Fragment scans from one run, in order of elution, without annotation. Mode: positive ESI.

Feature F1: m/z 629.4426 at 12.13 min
158.964:448  163.152:339  354.186:321  427.048:375  430.914:327
454.410:351  488.290:345  559.426:412  626.491:745  627.445:999

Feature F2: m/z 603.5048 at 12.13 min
226.952:206  301.216:346  325.214:999  326.215:212  541.405:768
542.407:212  600.467:267  601.339:727  601.422:575  601.464:310

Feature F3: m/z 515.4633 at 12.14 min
151.112:392  193.118:320  219.100:510  237.110:999  242.934:320
249.139:307  329.239:581  482.272:300  512.817:327  513.386:307

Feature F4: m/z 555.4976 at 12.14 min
226.950:337  279.192:910  317.161:209  362.925:280  455.338:203
509.428:423  510.448:191  552.605:253  553.421:999  553.615:245

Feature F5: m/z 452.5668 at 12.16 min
187.036:889  189.040:905  200.074:624  223.114:702  226.254:671
226.952:640  261.017:999  389.385:702  413.258:671  450.279:796

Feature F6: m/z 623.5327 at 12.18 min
158.964:722  177.089:451  340.359:373  341.354:446  345.236:771
362.924:402  555.453:373  620.398:587  621.391:562  621.452:999

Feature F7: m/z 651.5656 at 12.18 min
226.946:200  275.154:215  279.194:636  304.273:165  327.233:164
517.889:142  585.447:999  586.454:414  648.462:182  649.475:791

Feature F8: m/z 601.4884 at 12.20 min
226.950:648  295.167:405  299.161:160  299.200:231  325.215:289
371.261:137  430.913:181  566.894:147  598.452:576  599.462:999

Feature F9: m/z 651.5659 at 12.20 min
275.161:89  279.193:533  280.193:81  282.322:104  329.240:94
585.449:999  586.451:189  609.511:81  648.464:103  649.474:284

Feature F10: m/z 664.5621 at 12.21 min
158.963:781  226.951:631  269.044:587  273.147:587  279.194:999
280.196:456  307.226:500  342.316:437  409.285:874  430.913:456

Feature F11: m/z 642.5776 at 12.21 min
193.081:152  226.951:196  241.202:152  243.207:139  301.179:123
386.303:999  387.309:487  639.412:140  640.448:256  640.947:204

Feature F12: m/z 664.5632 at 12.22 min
226.952:999  279.194:620  342.311:671  362.924:999  408.286:855
409.287:453  430.914:463  435.264:601  597.445:463  661.458:662

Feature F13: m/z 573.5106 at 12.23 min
153.093:72  194.108:71  279.192:98  280.202:84  307.227:92
343.226:134  439.142:92  570.430:150  571.434:999  571.916:72

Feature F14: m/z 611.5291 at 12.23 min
131.084:152  151.150:169  279.192:999  280.194:293  307.266:792
308.266:399  359.218:348  551.452:261  609.446:452  609.511:162

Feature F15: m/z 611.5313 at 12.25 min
279.193:999  280.194:258  282.315:134  307.263:791  308.268:216
359.220:504  551.444:560  552.445:186  608.530:137  609.448:592

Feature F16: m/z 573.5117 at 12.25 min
219.137:145  257.212:171  279.191:183  280.192:173  316.210:155
347.299:133  353.263:150  371.181:135  571.434:759  571.446:999

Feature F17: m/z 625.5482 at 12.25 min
264.267:173  287.152:187  317.207:165  327.226:211  343.225:155
347.186:155  374.260:248  375.265:230  622.469:173  623.462:999

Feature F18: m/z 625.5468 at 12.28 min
226.949:149  311.293:179  317.207:311  325.213:227  327.228:540
340.356:146  567.413:217  568.417:112  622.459:160  623.460:999

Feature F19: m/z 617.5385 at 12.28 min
226.946:163  317.214:86  359.219:241  360.222:141  553.419:96
561.368:96  582.901:89  614.429:102  614.478:179  615.456:999

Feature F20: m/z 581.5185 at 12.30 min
159.115:21  225.183:27  279.191:999  280.197:49  282.315:25
303.223:23  307.262:69  308.261:32  329.242:119  579.436:109

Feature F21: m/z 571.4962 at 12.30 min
135.120:302  226.163:249  279.195:794  316.211:283  343.223:365
501.371:253  568.382:249  568.441:975  568.596:302  569.451:999

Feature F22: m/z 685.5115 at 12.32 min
226.954:792  249.143:534  275.163:490  289.175:484  291.156:547
343.218:610  641.508:509  683.427:999  683.461:559  683.509:892

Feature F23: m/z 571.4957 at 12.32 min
281.244:433  343.221:484  345.233:541  432.905:382  514.389:662
567.422:471  567.456:490  568.441:999  568.597:414  569.446:942

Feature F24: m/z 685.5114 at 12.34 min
226.953:469  315.194:633  343.223:649  458.251:377  641.510:999
642.522:344  682.503:377  683.433:496  683.504:420  683.595:327

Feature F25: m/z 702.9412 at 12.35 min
146.117:131  158.964:434  226.951:999  362.927:242  430.913:978
498.899:256  566.883:300  567.887:131  666.535:165  699.505:170

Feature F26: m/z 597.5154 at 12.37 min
158.963:669  226.951:999  275.164:280  279.186:269  294.933:333
344.234:390  530.433:258  578.631:266  595.399:482  595.635:262

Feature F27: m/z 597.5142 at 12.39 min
226.951:999  254.283:319  273.147:205  315.180:239  326.877:209
341.210:209  343.218:427  362.926:222  430.913:353  595.425:212

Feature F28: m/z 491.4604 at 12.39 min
149.125:432  151.100:393  242.282:999  270.315:613  321.850:440
425.287:425  432.817:425  468.499:425  489.304:928  489.392:527

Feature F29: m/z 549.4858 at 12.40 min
254.278:387  263.127:330  279.194:858  299.224:293  303.226:398
325.210:408  327.226:999  399.407:282  464.519:314  547.426:973

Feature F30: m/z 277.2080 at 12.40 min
140.957:954  162.092:999  217.074:908  275.120:818  275.167:727

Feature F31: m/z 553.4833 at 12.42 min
158.965:413  299.197:899  327.234:999  464.524:639  492.546:473
508.549:506  550.438:626  550.588:779  550.631:786  551.627:706

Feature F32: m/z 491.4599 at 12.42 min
207.187:519  213.079:450  263.205:470  318.795:509  435.300:460
447.349:607  471.445:470  488.831:735  489.299:549  489.391:999

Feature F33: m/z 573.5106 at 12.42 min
279.192:887  371.165:333  401.306:249  412.867:235  431.324:235
503.402:291  531.516:385  570.608:291  570.727:300  571.457:999

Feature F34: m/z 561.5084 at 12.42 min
179.104:225  226.950:218  277.186:218  279.195:734  291.216:241
362.927:276  558.557:229  559.382:264  559.434:999  559.528:311

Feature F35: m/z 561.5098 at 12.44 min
123.128:91  157.102:79  226.951:99  267.232:85  279.192:999
330.853:122  347.259:90  558.572:135  559.427:280  559.516:143

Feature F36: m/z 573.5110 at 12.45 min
90.981:441  161.133:433  226.952:591  275.155:608  279.194:966
293.206:591  307.226:566  530.526:558  531.530:474  571.433:999

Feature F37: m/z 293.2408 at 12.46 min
90.984:92  109.130:77  142.119:69  158.964:999  160.133:171
193.122:68  226.950:627  256.880:64  273.220:75  291.191:64

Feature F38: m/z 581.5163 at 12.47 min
175.145:104  226.948:89  279.192:999  280.198:169  301.212:218
327.227:229  329.243:168  447.905:125  492.544:96  579.435:410

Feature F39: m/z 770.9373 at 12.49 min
158.964:502  226.951:999  294.941:139  362.926:564  430.913:435
498.902:466  499.899:99  566.889:261  567.897:99  702.859:120

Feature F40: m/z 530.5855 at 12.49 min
160.961:154  226.951:999  280.202:288  289.819:150  299.197:474
345.995:173  362.925:346  430.908:182  528.397:154  528.547:224

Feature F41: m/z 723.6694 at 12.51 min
193.139:41  245.176:70  313.251:69  381.316:108  437.347:47
481.381:62  482.381:61  685.511:180  686.516:52  723.669:999

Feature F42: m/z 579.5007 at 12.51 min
226.977:416  301.249:405  307.257:358  327.266:949  328.267:459
329.276:228  510.614:196  577.483:522  577.537:188  579.500:999

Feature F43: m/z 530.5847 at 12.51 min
158.983:141  226.976:186  227.985:54  263.148:62  312.359:53
329.252:55  492.499:59  528.436:56  528.603:131  530.584:999

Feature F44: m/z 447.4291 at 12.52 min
106.963:99  186.204:70  189.013:86  207.123:87  226.976:94
242.948:84  243.971:73  271.983:89  381.334:107  447.430:999

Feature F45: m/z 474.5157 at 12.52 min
151.092:101  164.941:107  226.966:110  235.232:69  307.284:84
433.390:101  435.395:122  472.322:82  472.543:110  474.516:999

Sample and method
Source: Cyanobacteria
Instrument: maXis
Preparation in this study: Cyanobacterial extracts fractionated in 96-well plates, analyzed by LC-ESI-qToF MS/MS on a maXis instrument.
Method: LC-ESI-qToF MS/MS, maXis
Study: Cyanobacteria
